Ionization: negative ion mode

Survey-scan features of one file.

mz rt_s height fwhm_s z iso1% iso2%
203.080 193 1.4e2 3 - - -
137.018 194 1.2e2 2 - - -
551.171 198 2.9e2 3 1 35 -
372.037 200 8.5e1 3 1 23 -
591.014 202 1.5e2 2 1 31 -
493.083 203 3.9e3 2 - - -
494.093 203 3.6e3 4 1 12 5
492.765 203 5.9e2 2 - - -
428.101 203 5.2e2 3 1 23 -
985.207 203 4.0e2 3 1 41 -
993.074 203 2.1e2 3 1 43 -
964.123 203 1.2e2 5 - - -
962.141 203 1.0e2 3 1 61 -
446.999 204 5.8e3 3 - - -
940.154 204 2.5e3 3 1 35 30
572.056 204 8.3e2 3 1 19 21
860.196 204 5.0e2 4 1 38 30
1020.109 204 2.3e2 2 - - -
290.984 204 1.7e2 3 - - -
1389.215 204 1.5e2 3 - - -
1022.112 204 9.7e1 3 - - -
1445.133 204 8.3e1 2 - - -
978.112 204 7.5e1 4 - - -
449.016 204 3.1e3 2 - - -
447.690 204 2.7e3 3 - - -
815.146 204 1.9e3 3 1 35 21
895.103 204 1.8e3 3 1 39 26
447.544 204 1.7e3 3 - - -
527.005 204 9.0e2 3 1 19 18
388.070 204 4.5e2 3 1 17 -
447.366 204 4.5e2 2 - - -
241.003 204 1.9e2 4 - - -
933.063 204 1.9e2 5 1 44 35
259.012 204 1.8e2 4 1 12 -
290.980 204 1.7e2 5 - - -
1441.125 204 1.4e2 3 1 138 -
1343.172 204 1.2e2 3 1 64 -
299.983 204 9.6e1 3 - - -
205.040 204 8.4e1 4 - - -
274.990 204 7.5e1 3 - - -
